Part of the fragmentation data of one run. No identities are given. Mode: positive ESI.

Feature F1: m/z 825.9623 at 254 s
Mass	Relative intensity
344.1821	100.0
725.4162	87.2
726.4240	36.8
626.3470	22.8
345.1854	19.8
707.4084	18.0
230.1135	14.6
331.1634	14.0
727.4333	13.3
583.3260	12.4
708.3953	11.8
472.2404	9.4
527.2858	8.6
244.1258	8.3

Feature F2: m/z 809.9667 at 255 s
Mass	Relative intensity
360.1941	100.0
361.1968	17.6
245.1202	11.9
229.1531	9.4
326.2053	7.5
215.1396	7.2
244.1289	5.3
362.2045	5.3
344.1795	4.6
197.1298	4.4
373.1739	4.3
583.3310	4.0
230.1166	3.8
489.2115	3.4

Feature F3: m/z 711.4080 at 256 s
Mass	Relative intensity
344.1817	100.0
227.1013	23.9
496.3130	20.1
345.1844	18.4
583.3216	14.1
397.2447	9.2
497.3138	6.0
584.3278	5.9
199.1071	5.8
326.1693	4.9
242.1513	4.5
247.1266	4.5
455.2645	4.2
229.1162	3.8

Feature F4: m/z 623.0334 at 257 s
Mass	Relative intensity
623.0323	100.0
540.0056	96.5
477.9895	36.3
558.0170	32.9
475.9946	19.9
393.9699	18.9
455.9868	16.8
413.9753	13.5
541.0088	11.3
415.9723	10.4
331.9536	10.4
351.9601	7.1
457.9843	6.5
291.9395	4.5

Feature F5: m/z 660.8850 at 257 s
Mass	Relative intensity
344.1819	100.0
227.1028	28.6
296.1985	20.1
199.1056	14.5
345.1856	12.5
395.2678	12.1
242.1472	9.1
245.1174	8.9
583.3232	8.2
197.1275	8.1
584.3288	7.5
455.2700	7.0
169.1337	6.7
367.2676	5.9

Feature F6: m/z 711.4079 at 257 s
Mass	Relative intensity
344.1801	100.0
227.1023	37.1
345.1844	22.6
496.3119	21.8
397.2434	19.6
583.3137	13.6
326.1733	9.1
342.1811	8.4
455.2643	7.8
472.2418	7.5
584.3336	7.5
229.1538	6.7
497.3237	6.7
242.1529	6.2

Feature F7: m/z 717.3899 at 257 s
Mass	Relative intensity
245.1129	100.0
508.2787	45.5
583.3265	40.1
607.3453	25.7
409.2096	23.3
509.2808	16.2
246.1176	16.1
344.1798	12.0
584.3298	9.3
480.2845	8.7
608.3466	8.6
381.2093	7.2
410.2083	7.1
455.2619	6.3

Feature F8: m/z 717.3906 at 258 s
Mass	Relative intensity
245.1130	100.0
508.2762	40.6
583.3234	29.5
409.2066	29.0
607.3472	24.4
509.2807	12.5
381.2125	11.2
246.1154	10.9
584.3246	10.5
480.2803	7.5
608.3524	6.7
310.1422	6.1
169.1332	5.0
455.2621	4.8

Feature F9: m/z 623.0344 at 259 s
Mass	Relative intensity
623.0322	100.0
540.0061	83.6
477.9888	33.9
558.0163	28.9
475.9933	18.2
393.9719	17.2
455.9850	15.2
413.9768	12.3
541.0067	11.3
415.9710	11.1
331.9537	5.9
351.9586	5.9
478.9838	5.1
125.9898	4.6

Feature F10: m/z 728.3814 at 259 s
Mass	Relative intensity
245.1140	100.0
508.2776	50.9
409.2065	30.1
607.3484	25.0
246.1185	20.1
509.2809	13.8
229.1614	13.4
381.2145	12.8
629.3196	12.2
244.1278	11.8
455.2646	10.9
609.3532	10.6
169.1285	8.4
480.2910	8.3

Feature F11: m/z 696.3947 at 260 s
Mass	Relative intensity
245.1139	100.0
583.3250	29.2
200.1392	24.0
246.1145	12.6
228.1338	9.5
342.1820	9.2
455.2663	8.6
584.3279	6.8
472.2903	6.2
201.1428	5.5
343.1837	5.5
373.1802	5.0
344.1804	4.5
638.3578	4.1

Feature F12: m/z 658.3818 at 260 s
Mass	Relative intensity
245.1131	100.0
583.3198	35.4
455.2603	19.1
246.1168	14.6
342.1809	12.8
584.3232	11.8
308.1978	9.6
169.1382	9.2
296.2010	8.7
183.1512	8.6
229.1540	8.4
184.1544	8.3
195.1171	8.0
345.1791	7.7

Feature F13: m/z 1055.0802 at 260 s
Mass	Relative intensity
245.1132	100.0
827.4160	29.7
828.4341	13.4
583.3120	11.2
373.1680	11.2
1043.5765	9.4
246.1208	7.9
1044.1040	7.9
1044.5692	6.4
120.0664	5.9
101.0758	5.5
997.3123	5.1
736.3452	5.0
873.8515	5.0

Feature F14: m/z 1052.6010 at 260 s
Mass	Relative intensity
245.1152	100.0
827.4281	52.4
828.4365	32.9
373.1743	29.0
583.3269	18.3
486.2538	16.3
230.1139	15.7
584.3315	11.2
535.3281	8.6
246.1304	7.0
865.4783	6.9
579.2396	6.8
439.3079	6.2
1052.6140	6.2

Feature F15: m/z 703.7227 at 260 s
Mass	Relative intensity
245.1132	100.0
228.1332	43.3
200.1382	34.9
644.0117	28.8
229.1511	14.3
583.3209	13.6
197.1259	12.9
638.3497	12.0
246.1177	10.8
344.1859	9.0
686.7976	8.3
201.1400	8.1
342.1813	8.0
355.1583	7.6

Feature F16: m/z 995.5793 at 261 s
Mass	Relative intensity
245.1122	100.0
829.4430	12.0
986.5454	11.1
246.1171	10.9
373.1785	10.6
583.3116	9.5
827.4099	7.4
975.0066	7.3
383.2313	7.2
938.6693	7.2
309.2964	6.6
922.8903	6.5
356.1330	6.4
919.0585	6.1

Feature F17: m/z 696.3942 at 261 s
Mass	Relative intensity
245.1130	100.0
200.1398	31.5
583.3275	18.2
228.1332	17.0
246.1170	11.2
455.2607	7.9
584.3300	7.8
472.2977	6.7
308.1996	6.4
342.1898	6.2
638.3510	5.4
215.1367	5.4
242.1532	3.8
456.2676	3.8

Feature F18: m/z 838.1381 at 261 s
Mass	Relative intensity
245.1133	100.0
583.3198	19.2
653.3546	19.0
246.1195	15.3
584.3221	10.0
455.2645	7.7
827.4295	7.1
453.2563	5.7
472.2941	5.1
340.1593	4.9
654.3495	4.7
296.1934	4.6
230.1111	4.1
638.3422	3.9

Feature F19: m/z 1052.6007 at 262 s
Mass	Relative intensity
245.1140	100.0
827.4280	36.6
828.4382	25.6
344.1824	13.8
246.1167	9.8
926.4944	9.8
1043.5933	8.7
583.3267	8.5
373.1703	6.9
830.4314	6.2
764.4440	5.9
486.2646	5.7
828.3721	5.3
829.4351	5.3

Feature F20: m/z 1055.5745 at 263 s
Mass	Relative intensity
245.1134	100.0
827.4269	34.6
828.4321	32.3
246.1177	18.7
583.3223	11.6
1052.6003	8.6
584.3306	7.8
155.0667	7.3
551.2574	6.6
829.3931	6.3
373.1802	6.2
486.2432	5.9
926.4867	5.6
374.1772	5.5

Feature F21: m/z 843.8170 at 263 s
Mass	Relative intensity
245.1134	100.0
653.3594	19.6
246.1153	15.4
583.3236	15.0
344.1774	9.0
230.1079	8.1
638.3590	7.6
213.1214	7.5
644.0147	7.3
326.1941	7.2
356.1447	6.5
355.1736	6.4
286.1574	5.7
116.0814	5.6

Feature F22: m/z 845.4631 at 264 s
Mass	Relative intensity
245.1143	100.0
227.1015	12.7
213.1191	11.4
583.3269	8.8
654.3521	8.6
843.3941	7.8
231.0977	7.1
246.1142	7.1
230.1125	6.9
298.1719	6.1
789.7534	6.1
584.3414	6.1
297.1967	5.8
101.0696	5.7

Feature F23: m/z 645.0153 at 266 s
Mass	Relative intensity
229.1527	100.0
230.1128	95.3
365.2153	44.5
483.2818	40.9
342.2382	39.9
344.1739	39.4
263.1393	37.8
510.3288	37.3
244.1317	35.7
571.2754	35.7
221.1092	35.2
166.0850	34.7
357.0991	34.2
271.0838	32.6

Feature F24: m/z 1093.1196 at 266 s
Mass	Relative intensity
344.1833	100.0
927.5048	29.0
926.5116	21.0
875.5168	7.3
472.2327	7.1
525.2651	6.6
205.1034	5.8
971.7510	5.7
345.1846	5.4
1025.5573	5.4
1064.7780	5.3
228.1071	5.2
308.1856	5.2
943.8917	5.2

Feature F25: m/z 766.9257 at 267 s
Mass	Relative intensity
344.1811	100.0
508.2766	95.8
607.3475	49.2
583.3226	46.4
409.2085	35.9
509.2799	21.4
345.1872	19.5
584.3318	19.1
608.3507	18.7
227.1031	16.5
381.2115	14.6
480.2862	13.5
455.2628	9.8
410.2075	9.3

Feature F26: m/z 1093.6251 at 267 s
Mass	Relative intensity
344.1829	100.0
926.5053	40.4
927.5000	18.4
345.1881	13.6
472.2424	11.7
584.3156	5.9
928.4882	5.3
1025.5641	5.3
1026.5688	5.0
585.3694	4.6
583.3241	4.3
585.2902	4.2
929.5076	4.1
1062.5923	4.0

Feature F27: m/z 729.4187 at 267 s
Mass	Relative intensity
344.1814	100.0
200.1404	47.6
228.1314	42.7
227.1034	41.0
345.1816	36.9
583.3265	28.6
584.3316	23.2
455.2587	16.0
215.1413	12.2
242.1488	12.2
229.1367	10.1
230.1129	9.6
245.1236	9.4
473.2967	8.7

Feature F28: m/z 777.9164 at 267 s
Mass	Relative intensity
344.1815	100.0
508.2725	78.5
607.3455	66.7
409.2089	28.9
583.3210	28.1
509.2849	25.8
608.3459	25.6
480.2876	16.3
345.1863	16.2
584.3260	11.7
227.1024	11.4
381.2170	11.1
629.3316	8.7
630.3309	6.3

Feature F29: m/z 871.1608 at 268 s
Mass	Relative intensity
344.1826	100.0
653.3632	39.3
583.3213	33.2
345.1880	22.4
245.1118	20.4
654.3581	13.9
584.3340	12.6
227.1001	12.3
635.3576	11.3
472.2418	8.5
636.3434	8.1
242.1504	6.7
244.1335	6.4
229.1497	6.0

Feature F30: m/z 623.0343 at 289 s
Mass	Relative intensity
540.0064	100.0
623.0310	95.8
477.9895	36.2
558.0156	31.7
475.9936	22.0
455.9878	19.9
393.9699	19.5
541.0071	14.3
415.9721	13.6
413.9775	11.1
331.9545	10.7
395.9655	5.9
351.9589	5.9
289.9443	5.9

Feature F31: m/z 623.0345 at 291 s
Mass	Relative intensity
623.0309	100.0
540.0064	93.5
477.9897	38.2
558.0153	29.7
475.9938	19.1
455.9878	18.0
393.9694	17.8
413.9783	13.7
415.9702	13.5
541.0077	13.1
331.9546	10.0
351.9612	9.6
457.9823	7.4
395.9627	5.9

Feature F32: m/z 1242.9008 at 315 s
Mass	Relative intensity
426.3210	100.0
817.5818	98.4
818.5848	52.1
834.6093	47.4
427.3250	25.0
835.6138	23.0
819.5875	15.3
373.2734	14.7
839.5651	11.9
836.6111	7.4
431.2786	5.5
355.2635	4.7
799.5692	3.6
428.3268	3.5

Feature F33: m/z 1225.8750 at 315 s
Mass	Relative intensity
817.5814	100.0
373.2732	77.4
818.5870	46.0
355.2627	21.5
374.2776	18.6
819.5901	12.8
799.5720	12.8
391.2837	12.3
800.5749	9.3
356.2614	6.9
375.2784	4.2
392.2824	3.4
781.5616	2.9
820.5883	2.7

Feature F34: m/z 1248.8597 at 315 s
Mass	Relative intensity
839.5639	100.0
840.5667	60.9
431.2764	46.9
426.3206	24.9
818.5903	22.3
427.3241	21.4
841.5686	16.3
432.2775	14.9
819.5865	12.1
817.5871	11.0
428.3277	10.4
836.6204	8.0
835.6154	7.5
373.2708	6.6

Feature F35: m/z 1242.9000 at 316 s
Mass	Relative intensity
426.3214	100.0
817.5850	78.1
834.6106	36.9
818.5861	36.8
427.3286	24.7
835.6130	20.1
373.2751	17.2
839.5624	16.4
819.5889	15.4
355.2635	7.9
836.6182	6.3
431.2760	6.0
374.2777	4.6
428.3273	4.5

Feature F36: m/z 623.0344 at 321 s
Mass	Relative intensity
540.0068	100.0
623.0330	85.7
477.9907	41.1
558.0158	34.2
475.9947	21.6
455.9864	19.0
393.9703	17.8
415.9734	17.0
413.9770	13.4
331.9560	11.8
541.0087	11.7
351.9588	6.7
289.9459	6.6
478.9866	5.4

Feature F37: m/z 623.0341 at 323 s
Mass	Relative intensity
623.0322	100.0
540.0067	98.6
477.9895	42.4
558.0147	26.4
393.9699	24.9
475.9944	23.4
455.9880	22.4
413.9771	14.5
541.0068	12.3
415.9698	12.2
331.9561	10.4
351.9616	7.9
457.9825	6.5
478.9848	6.4

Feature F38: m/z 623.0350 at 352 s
Mass	Relative intensity
540.0061	100.0
623.0319	89.5
477.9884	42.8
558.0167	35.5
475.9929	20.7
455.9858	20.5
393.9697	18.3
415.9706	15.7
413.9774	14.7
541.0099	10.9
331.9557	10.9
351.9605	7.9
457.9818	6.2
291.9375	5.6

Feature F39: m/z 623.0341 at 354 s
Mass	Relative intensity
540.0063	100.0
623.0322	98.5
477.9901	34.7
558.0150	32.9
475.9941	27.9
393.9705	22.5
455.9879	19.0
415.9733	17.7
541.0061	14.2
413.9774	12.3
331.9554	10.7
351.9589	8.0
457.9788	6.4
395.9685	5.5

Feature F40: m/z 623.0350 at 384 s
Mass	Relative intensity
623.0309	100.0
540.0068	93.6
477.9895	40.4
558.0177	29.4
475.9953	22.7
455.9865	20.0
393.9702	19.6
415.9703	15.3
413.9745	13.0
541.0061	12.1
351.9608	10.6
331.9541	7.6
289.9431	7.2
457.9857	5.9

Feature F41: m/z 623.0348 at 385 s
Mass	Relative intensity
623.0346	100.0
540.0074	98.1
477.9902	41.8
558.0172	34.3
393.9711	22.9
475.9956	22.8
455.9906	17.0
415.9721	14.8
413.9779	13.0
331.9527	11.6
541.0098	10.0
351.9613	8.4
353.9594	7.3
289.9421	6.4

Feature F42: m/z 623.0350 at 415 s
Mass	Relative intensity
623.0316	100.0
540.0059	98.5
477.9905	29.5
558.0178	26.2
393.9707	20.4
475.9933	20.2
455.9909	17.0
413.9780	15.2
415.9715	13.3
541.0059	9.7
351.9607	8.3
331.9517	7.9
353.9580	6.3
457.9891	6.0

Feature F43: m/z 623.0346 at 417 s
Mass	Relative intensity
623.0317	100.0
540.0059	88.3
477.9886	35.3
558.0161	29.2
475.9942	20.2
455.9866	17.8
393.9724	14.7
415.9712	14.7
413.9751	11.9
331.9550	11.7
541.0104	11.1
457.9826	7.6
269.9359	5.3
351.9612	5.2

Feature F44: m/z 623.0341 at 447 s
Mass	Relative intensity
540.0067	100.0
623.0319	96.7
477.9886	42.6
558.0157	26.9
393.9714	25.0
475.9919	23.4
455.9890	19.2
415.9724	14.1
413.9777	13.1
331.9528	9.9
541.0081	9.8
351.9612	9.1
289.9463	7.5
478.9841	6.9

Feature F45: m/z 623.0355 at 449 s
Mass	Relative intensity
623.0325	100.0
540.0061	94.1
477.9893	41.7
558.0164	35.5
455.9873	24.2
393.9702	18.8
475.9944	18.3
331.9547	13.8
415.9709	13.6
413.9781	11.1
541.0059	10.2
478.9848	7.0
457.9826	5.5
351.9577	5.2

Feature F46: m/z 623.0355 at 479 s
Mass	Relative intensity
623.0323	100.0
540.0070	96.0
558.0186	39.2
477.9886	37.7
475.9966	26.9
455.9875	22.8
393.9691	18.6
415.9723	18.0
541.0094	16.3
413.9780	16.2
331.9557	11.5
457.9849	9.2
351.9602	7.0
289.9399	7.0

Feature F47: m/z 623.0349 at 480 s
Mass	Relative intensity
623.0333	100.0
540.0092	84.9
477.9891	39.2
558.0192	24.7
415.9731	18.7
393.9710	18.5
475.9952	17.4
455.9881	17.4
541.0104	11.0
413.9753	10.5
331.9505	7.0
351.9619	5.9
289.9405	5.5
287.9483	5.4

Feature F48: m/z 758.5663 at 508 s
Mass	Relative intensity
283.2635	100.0
284.2629	15.2
177.1141	12.6
133.0968	9.0
551.1299	5.3
218.9662	4.6
549.2731	4.4
440.2200	4.1

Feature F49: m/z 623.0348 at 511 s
Mass	Relative intensity
623.0345	100.0
540.0063	72.4
477.9903	40.1
558.0144	20.9
393.9740	15.1
475.9962	14.1
455.9905	11.8
331.9528	9.5
415.9716	8.8
541.0148	7.8
413.9738	7.5
478.9887	5.4
353.9553	5.2
351.9596	5.2

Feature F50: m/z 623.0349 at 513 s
Mass	Relative intensity
540.0060	100.0
623.0311	76.9
477.9878	32.7
558.0165	27.3
475.9932	23.7
455.9856	18.0
415.9716	15.9
393.9737	15.7
541.0084	13.1
413.9724	9.8
331.9553	9.4
351.9603	8.5
478.9923	8.3
269.9342	6.8

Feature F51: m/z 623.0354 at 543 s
Mass	Relative intensity
540.0069	100.0
623.0331	87.5
477.9892	44.9
558.0168	27.2
393.9687	23.3
475.9948	21.8
455.9879	21.0
415.9721	16.3
413.9771	11.5
541.0139	10.5
457.9827	9.4
351.9622	8.1
331.9535	7.6
289.9444	7.3

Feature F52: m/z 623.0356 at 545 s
Mass	Relative intensity
623.0298	100.0
540.0070	93.1
477.9896	47.8
558.0155	37.8
393.9699	26.7
455.9869	25.4
475.9920	22.5
413.9758	15.2
415.9697	13.7
331.9537	12.0
541.0098	10.8
351.9595	10.6
457.9784	6.9
559.0148	6.8

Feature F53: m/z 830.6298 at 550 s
Mass	Relative intensity
311.2937	100.0
312.3022	12.6
313.3035	6.4
830.6227	6.0
162.1211	5.1
420.8030	4.5
828.9837	4.4
446.9102	4.1

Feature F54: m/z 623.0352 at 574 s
Mass	Relative intensity
540.0068	100.0
623.0306	92.7
477.9888	35.6
558.0180	29.2
393.9728	25.6
475.9953	23.2
455.9901	21.2
415.9718	13.5
413.9769	13.2
541.0109	10.2
351.9580	8.6
331.9562	8.3
457.9824	7.6
289.9451	6.0

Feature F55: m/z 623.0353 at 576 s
Mass	Relative intensity
623.0337	100.0
540.0064	82.6
477.9899	36.3
558.0168	32.0
475.9934	20.0
393.9706	19.3
455.9884	14.4
351.9584	11.7
415.9726	9.8
413.9787	9.5
331.9540	9.2
541.0063	7.4
478.9926	6.7
457.9863	6.6

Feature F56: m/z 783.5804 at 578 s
Mass	Relative intensity
393.2973	100.0
413.2669	28.3
394.2975	16.9
237.0129	16.7
301.1407	11.8
414.2747	10.2
395.3023	6.6
302.1542	6.1
236.9749	6.0
184.8916	5.8
125.0578	5.3
282.1837	5.3
254.0719	4.9

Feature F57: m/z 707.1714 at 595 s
Mass	Relative intensity
707.1683	100.0
355.0703	17.7
357.0688	12.1
225.0470	11.0
107.9668	9.9
361.0295	8.1
356.0722	7.3
299.0615	6.9
190.9043	6.5
359.0602	6.5
342.0085	6.4
431.0825	6.4
239.0278	5.6
358.0689	5.6

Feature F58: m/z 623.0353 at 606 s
Mass	Relative intensity
623.0322	100.0
540.0059	87.2
477.9891	38.5
558.0173	26.8
455.9879	18.7
475.9922	18.4
393.9704	17.5
541.0076	13.1
415.9731	11.7
413.9828	11.1
331.9542	10.6
351.9585	6.5
289.9434	5.3
290.9279	4.5

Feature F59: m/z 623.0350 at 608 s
Mass	Relative intensity
540.0059	100.0
623.0329	92.1
477.9909	39.1
558.0170	27.4
475.9914	20.0
393.9711	18.5
541.0062	14.2
455.9865	13.3
415.9741	12.7
331.9533	10.0
413.9773	9.5
351.9594	7.2
289.9444	5.7
353.9544	5.4

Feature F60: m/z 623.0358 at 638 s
Mass	Relative intensity
540.0063	100.0
623.0319	89.8
477.9890	38.5
558.0172	31.8
475.9942	21.4
393.9709	17.7
455.9887	17.0
413.9770	15.8
415.9735	14.7
331.9524	12.6
541.0087	12.0
353.9570	4.9
395.9680	4.9
351.9596	4.8

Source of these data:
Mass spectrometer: maXis
Time: 3 h
Setting: bioreactor
Treatment: Cholic acid
Title: Bile Acid Bioreactor Samples
